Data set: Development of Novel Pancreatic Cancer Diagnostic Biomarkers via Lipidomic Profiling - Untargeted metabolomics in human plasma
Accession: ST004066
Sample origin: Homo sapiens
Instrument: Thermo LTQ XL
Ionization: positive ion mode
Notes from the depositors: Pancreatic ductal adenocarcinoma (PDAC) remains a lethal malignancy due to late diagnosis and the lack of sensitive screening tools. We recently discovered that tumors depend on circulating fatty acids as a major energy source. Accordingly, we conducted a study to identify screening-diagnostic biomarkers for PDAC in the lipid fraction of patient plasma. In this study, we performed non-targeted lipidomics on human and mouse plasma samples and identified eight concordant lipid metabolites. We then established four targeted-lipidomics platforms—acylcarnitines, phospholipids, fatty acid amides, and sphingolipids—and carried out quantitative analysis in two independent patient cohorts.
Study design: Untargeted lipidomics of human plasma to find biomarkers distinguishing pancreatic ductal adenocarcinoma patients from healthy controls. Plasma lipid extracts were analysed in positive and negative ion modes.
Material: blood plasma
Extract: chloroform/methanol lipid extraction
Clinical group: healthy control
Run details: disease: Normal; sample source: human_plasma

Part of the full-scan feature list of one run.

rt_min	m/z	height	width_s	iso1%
6.42	732.550	1.7e5	5	-
6.42	199.168	1.0e5	18	-
6.42	149.116	8.6e4	15	-
6.43	185.092	9.7e4	6	-
6.47	782.567	6.7e5	6	50
6.54	808.581	8.7e4	5	-
6.59	758.566	1.2e6	8	45
6.69	242.283	7.5e5	10	-
6.69	209.051	2.6e5	14	-
6.69	195.035	2.3e5	12	-
6.70	185.092	2.0e5	11	-
6.70	143.045	1.3e5	10	-
6.73	379.352	1.6e6	7	23
6.74	429.370	3.3e5	6	-
6.85	808.582	3.3e5	4	-
6.85	784.581	1.5e6	5	48
6.85	792.586	3.1e5	5	-
6.88	452.480	8.4e5	9	33
6.88	818.603	2.5e5	3	-
6.89	810.598	2.8e5	4	-
6.90	369.349	1.2e6	4	-
6.91	742.570	1.3e6	4	49
6.93	768.587	1.1e6	4	49
6.93	61.064	3.2e6	10	-
6.93	772.581	3.6e5	3	-
6.94	426.356	5.5e5	9	-
6.96	258.278	4.4e6	13	-
6.96	259.189	1.3e6	13	-
6.97	281.171	3.2e5	4	-
6.98	104.114	2.1e5	83	-
7.03	731.602	1.9e5	6	-
7.04	734.565	1.2e5	4	-
7.05	834.597	2.1e5	6	-
7.12	760.583	8.3e5	8	43
7.22	811.600	1.3e5	6	-
7.25	810.596	2.7e5	7	-
7.27	157.083	1.2e5	6	-
7.35	786.598	6.7e5	11	-
7.38	787.600	3.0e5	11	-
7.53	258.278	4.0e6	29	17
7.53	157.083	3.5e5	32	-
7.53	171.098	1.8e5	5	-
7.60	812.613	2.8e5	9	58
7.70	480.512	1.4e6	8	37
7.82	391.282	1.7e5	7	-
7.84	272.293	1.4e5	4	-
7.92	759.634	4.1e5	7	50
7.93	157.061	1.7e5	7	-
7.94	171.098	1.9e5	27	-
7.97	115.014	1.8e5	10	-
7.97	421.399	1.7e5	5	-
8.01	788.613	4.0e5	9	-
8.04	789.617	2.1e5	6	-
8.11	785.650	1.7e5	6	-
8.17	811.666	3.6e5	10	45
8.21	494.527	1.9e5	6	-
8.23	149.116	2.2e5	65	-
8.31	391.282	2.5e5	26	-
8.31	276.216	1.9e5	9	-
8.34	171.098	2.0e5	8	-
8.34	612.554	2.6e5	5	-
8.43	195.035	3.3e5	152	-
8.46	260.192	2.9e5	55	-
8.46	773.651	1.9e5	3	-
8.59	647.456	6.3e5	9	46
8.61	272.294	8.2e5	34	-
8.70	508.543	2.7e6	11	35
8.83	466.496	2.9e5	6	-
8.84	391.282	2.3e5	15	-
8.86	369.350	4.9e5	38	-
8.93	149.116	1.9e5	7	-
8.98	157.061	1.8e5	4	-
9.00	813.682	4.1e5	13	-
9.00	787.665	3.0e5	11	-
9.10	814.684	1.7e5	8	-
9.13	100.998	2.2e5	18	-
9.15	115.014	2.9e5	24	-
9.15	171.098	2.5e5	77	-
9.15	157.061	2.3e5	14	-
9.37	463.446	2.0e6	11	25
9.47	260.192	2.6e5	50	-
9.50	391.282	2.6e5	17	-
9.50	149.116	1.9e5	5	-
9.55	259.281	3.0e5	31	-
9.63	115.014	2.8e5	25	-
9.70	157.061	2.4e5	12	-
9.71	100.998	2.3e5	14	-
9.91	259.281	2.8e5	12	-
10.01	536.574	1.0e6	12	41
10.03	270.314	3.5e6	21	19
10.16	494.527	4.1e5	8	-
10.16	259.281	3.1e5	9	-
10.16	195.035	2.4e5	3	-
10.23	286.309	1.4e7	23	19
10.23	157.082	6.1e5	85	-
10.45	815.698	2.6e5	7	-
10.56	100.998	2.1e5	8	-
10.64	195.035	2.7e5	58	-
10.66	100.998	2.2e5	9	-
10.87	100.998	2.1e5	5	-
11.20	100.998	2.7e5	19	-
11.22	171.098	2.6e5	66	-
11.36	100.998	2.5e5	5	-
11.37	369.350	5.6e5	18	-
11.39	709.549	2.5e5	8	-
11.47	258.278	2.1e6	98	17
11.59	171.098	2.7e5	31	-
11.63	100.998	2.8e5	31	-
11.64	158.963	3.5e5	102	-
11.94	157.061	3.2e5	120	-
11.96	522.558	4.8e5	11	-
11.96	544.540	3.3e5	7	-
12.19	90.976	2.9e5	57	-
12.20	100.998	2.9e5	27	-
12.45	195.035	2.5e5	9	-
12.53	370.353	2.7e5	10	-
12.60	687.566	3.1e5	11	-
12.61	367.334	1.8e6	17	29
12.61	369.349	9.5e5	19	-
12.78	209.051	8.6e5	493	-
12.83	157.061	2.7e5	16	-
12.83	260.192	2.5e5	42	-
12.83	195.035	2.4e5	15	-
13.13	353.264	2.7e5	72	-
13.27	171.098	3.9e5	329	-
13.54	195.035	2.2e5	9	-
14.24	534.528	3.4e5	12	-
14.26	550.590	3.9e5	14	-
14.27	533.524	1.0e6	15	-
14.58	260.192	2.0e5	18	-
14.58	391.282	1.9e5	7	-
14.59	353.265	2.5e5	157	-
14.61	282.174	2.0e5	7	-
14.68	282.175	1.9e5	7	-
14.78	391.282	1.8e5	6	-
14.83	282.174	1.8e5	5	-
15.00	282.174	2.0e5	7	-
15.35	282.174	2.1e5	4	-
15.39	260.192	2.0e5	16	-
15.84	260.192	2.0e5	18	-
15.85	282.174	1.8e5	5	-
16.05	260.192	1.9e5	5	-
16.27	282.174	2.2e5	2	-
16.67	309.202	2.0e5	6	-
17.06	185.092	1.4e6	445	-
17.06	143.045	9.3e5	412	-
17.06	157.061	3.8e5	257	-
17.12	115.014	4.5e5	410	-
17.12	100.998	3.5e5	274	-
17.15	438.501	5.1e5	25	-
17.28	195.035	5.8e5	21	-
17.53	281.171	1.6e6	435	-
17.53	294.937	8.9e5	16	-
17.56	83.046	4.9e6	15	-
17.56	226.950	4.2e6	16	-
17.56	158.963	3.4e6	16	-
17.56	90.976	3.1e6	16	-
17.56	362.925	7.4e5	15	-
17.65	157.083	1.1e6	304	-
17.71	220.933	4.5e5	4	-
17.79	205.073	1.9e7	6	8
17.79	191.022	3.0e6	6	-
17.79	274.974	1.7e6	6	-
17.79	163.027	9.0e5	2	-
17.80	145.016	1.6e7	7	-
17.80	189.096	1.1e7	6	11
17.80	161.065	1.8e6	6	-
17.80	177.037	1.6e6	5	-
17.80	129.039	2.2e6	6	-
17.92	121.121	3.3e7	30	-
17.95	121.121	4.1e7	5	-
17.95	199.168	3.3e5	5	-
18.15	185.116	3.1e5	4	-
18.41	121.121	3.8e7	29	-
18.64	195.035	4.0e5	52	-
18.78	121.121	3.8e7	16	-
18.78	177.006	3.1e5	3	-
18.89	185.116	3.8e5	44	-
18.93	121.121	3.9e7	7	-
18.94	195.035	3.8e5	10	-
19.02	191.022	3.6e5	29	-
19.05	121.121	3.8e7	26	-
19.11	185.116	3.8e5	12	-
19.11	152.127	3.5e5	10	-
19.11	191.022	3.4e5	16	-
19.59	121.121	3.3e7	17	-
19.92	121.121	3.9e7	15	-
